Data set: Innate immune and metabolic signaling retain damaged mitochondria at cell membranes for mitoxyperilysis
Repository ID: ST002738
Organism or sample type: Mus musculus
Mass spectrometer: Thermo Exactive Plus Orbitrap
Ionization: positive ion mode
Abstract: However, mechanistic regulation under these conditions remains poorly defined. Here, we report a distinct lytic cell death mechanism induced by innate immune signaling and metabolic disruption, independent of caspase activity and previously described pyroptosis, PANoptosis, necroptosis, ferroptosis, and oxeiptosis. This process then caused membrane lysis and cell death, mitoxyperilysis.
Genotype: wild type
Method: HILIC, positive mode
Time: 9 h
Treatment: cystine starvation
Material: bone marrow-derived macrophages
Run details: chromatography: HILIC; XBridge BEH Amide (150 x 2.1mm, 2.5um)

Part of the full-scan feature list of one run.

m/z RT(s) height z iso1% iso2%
781.0373 935 3.3e5 - - -
377.0609 935 2.5e5 - - -
882.0661 935 2.3e5 - - -
555.0543 937 3.2e6 1 16 -
309.0458 937 3.1e6 - - -
473.0516 937 2.9e6 - - -
473.9528 937 2.3e6 - - -
719.0596 937 1.8e6 - - -
702.0501 937 1.6e6 - - -
557.9521 937 9.4e5 - - -
883.9653 937 8.6e5 - - -
393.9465 937 7.7e5 - - -
883.0649 937 7.7e5 - - -
118.0861 937 5.8e5 - - -
712.0099 937 5.3e5 - - -
721.9566 937 5.0e5 - - -
822.0422 937 4.8e5 - - -
146.9802 937 4.8e5 - - -
658.4848 937 4.1e5 - - -
268.9492 937 3.0e5 - - -
576.0379 937 2.6e5 - - -
185.0874 937 2.4e5 - - -
791.9881 939 2.8e6 - - -
555.9552 939 2.7e6 - - -
126.0218 939 2.5e6 - - -
309.9466 939 2.4e6 - - -
391.9495 939 2.0e6 - - -
170.9850 939 1.9e6 - - -
637.9578 939 1.8e6 - - -
873.9907 939 1.8e6 - - -
719.9604 939 1.7e6 - - -
785.0052 939 1.6e6 2 51 -
801.9629 939 1.6e6 - - -
400.9802 939 1.6e6 - - -
867.0079 939 1.6e6 - - -
211.0120 939 1.4e6 - - -
703.0031 939 1.3e6 - - -
420.0140 939 1.2e6 - - -
858.5034 939 1.1e6 - - -
735.4995 939 1.0e6 - - -
311.9434 939 8.8e5 - - -
475.9496 939 8.0e5 - - -
319.9753 939 7.3e5 - - -
170.9826 939 7.1e5 - - -
866.0551 939 7.1e5 - - -
639.9545 939 6.0e5 - - -
565.9837 939 5.5e5 - - -
629.5058 939 5.4e5 - - -
483.9812 939 5.4e5 - - -
671.0095 939 4.9e5 - - -
185.0478 939 4.7e5 - - -
647.9863 939 4.6e5 - - -
401.9782 939 4.0e5 - - -
885.9625 939 3.1e5 - - -
834.5122 941 2.6e6 1 21 -
793.5100 941 2.0e6 - - -
875.5127 941 2.0e6 1 20 -
752.5083 941 2.0e6 1 21 -
670.5071 941 1.4e6 - - -
711.5077 941 1.3e6 - - -
835.0141 941 9.6e5 2 57 -
876.0133 941 8.5e5 - - -
822.4890 941 8.3e5 1 40 -
753.0105 941 7.3e5 2 58 -
442.2998 941 5.4e5 - - -
699.4847 941 4.1e5 - - -
320.0030 941 2.8e5 - - -
301.1400 941 2.7e5 - - -
104.1069 943 1.8e6 - - -
309.0520 943 6.6e5 - - -
791.5293 943 6.1e5 - - -
89.5066 943 3.0e5 - - -
390.1100 946 2.6e6 - - -
472.1133 946 2.1e6 - - -
554.1158 946 1.7e6 - - -
746.9991 946 9.3e5 - - -
791.4933 946 4.1e5 - - -
777.9695 946 3.6e5 - - -
129.0520 946 3.4e5 - - -
298.0211 946 2.8e5 - - -
529.0224 946 2.5e5 - - -
794.9278 946 2.4e5 - - -
570.0484 948 3.2e6 1 16 -
488.0459 948 2.7e6 1 14 -
406.0426 948 1.9e6 - - -
652.0508 948 1.5e6 1 19 -
734.0535 948 1.3e6 - - -
242.0369 948 1.1e6 - - -
251.0431 948 8.9e5 - - -
816.0559 948 8.8e5 - - -
638.5115 948 8.0e5 2 46 -
898.0584 948 4.7e5 - - -
661.0577 948 3.9e5 - - -
750.4920 948 3.9e5 - - -
721.5171 948 3.0e5 - - -
579.0543 948 2.6e5 - - -
830.9944 950 2.1e6 2 53 -
770.9686 950 7.6e5 - - -
84.1235 950 3.1e5 - - -
836.0078 950 3.0e5 - - -
292.9587 950 2.8e5 - - -
548.9213 950 2.7e5 - - -
353.0044 952 2.0e6 1 11 -
193.1309 952 1.3e6 - - -
829.0014 952 8.8e5 - - -
872.9948 952 8.7e5 - - -
185.1809 952 5.4e5 - - -
803.5192 952 5.0e5 - - -
393.2965 952 4.8e5 - - -
325.0971 952 4.1e5 - - -
778.9690 952 3.6e5 - - -
513.1266 952 3.6e5 - - -
247.9538 952 3.4e5 - - -
187.0623 952 3.0e5 - - -
173.9847 952 2.7e5 - - -
189.1231 952 2.4e5 - - -
433.2408 952 2.3e5 - - -
789.9925 955 2.0e6 1 45 -
386.1264 955 1.8e6 - - -
304.1233 955 1.6e6 - - -
282.1416 955 1.5e6 - - -
468.1296 955 1.4e6 - - -
679.5125 955 1.3e6 - - -
664.9962 955 1.1e6 1 24 99
632.1346 955 1.1e6 - - -
714.1370 955 7.4e5 - - -
643.1008 955 6.9e5 - - -
479.0952 955 6.2e5 - - -
708.4913 955 5.5e5 2 89 -
105.0204 955 4.5e5 - - -
725.1026 955 3.9e5 - - -
283.0134 955 3.8e5 - - -
499.9826 955 2.9e5 - - -
309.2028 955 2.5e5 - - -
585.4840 955 2.4e5 - - -
349.1199 955 2.2e5 - - -
748.9906 957 1.9e6 1 45 -
721.0154 957 9.5e5 - - -
600.0175 957 5.9e5 - - -
677.9745 957 3.8e5 - - -
739.9705 957 3.2e5 - - -
748.0025 957 2.9e5 - - -
253.9736 957 2.7e5 - - -
90.6390 957 2.7e5 - - -
528.9583 957 2.5e5 - - -
638.0102 959 2.2e6 - - -
871.9951 959 1.8e6 - - -
659.0469 959 8.4e5 - - -
577.0446 959 8.3e5 - - -
495.0422 959 8.1e5 - - -
741.0497 959 7.1e5 - - -
413.0387 959 5.7e5 - - -
595.9734 959 5.5e5 - - -
185.0492 959 4.9e5 - - -
391.0570 959 4.3e5 - - -
362.9561 959 4.0e5 - - -
759.9771 959 3.6e5 - - -
636.9736 959 3.6e5 - - -
525.9656 959 3.2e5 - - -
284.9715 959 3.2e5 - - -
823.0520 959 2.6e5 - - -
830.0052 959 2.2e5 - - -
761.5148 962 3.0e6 - - -
277.0886 962 1.2e6 - - -
688.9666 962 8.9e5 - - -
873.4965 962 5.6e5 - - -
584.9826 962 5.4e5 - - -
667.4908 962 4.9e5 - - -
795.0071 962 4.1e5 - - -
526.9627 962 3.9e5 - - -
718.9761 962 3.8e5 - - -
359.9591 962 3.5e5 - - -
271.9722 962 3.4e5 - - -
223.0937 962 2.8e5 - - -
806.9925 962 2.8e5 - - -
523.9654 962 2.8e5 - - -
754.0050 962 2.7e5 - - -
597.5111 962 2.5e5 - - -
690.9666 962 2.3e5 - - -
345.0999 964 2.7e6 1 12 -
263.0972 964 2.3e6 - - -
427.1029 964 1.8e6 - - -
509.1062 964 1.4e6 - - -
241.1154 964 1.3e6 - - -
591.1088 964 1.2e6 - - -
673.1109 964 1.1e6 - - -
755.1124 964 5.2e5 - - -
347.0613 964 5.0e5 - - -
543.9816 964 5.0e5 - - -
821.9731 964 3.9e5 - - -
84.1235 964 2.6e5 - - -
455.0266 964 2.6e5 - - -
291.0206 964 2.5e5 - - -
277.9560 964 2.4e5 - - -
720.5142 966 2.2e6 - - -
106.9964 966 1.2e6 - - -
197.0006 966 6.6e5 - - -
268.8831 966 6.4e5 - - -
846.0237 966 4.6e5 - - -
280.9532 966 3.6e5 - - -
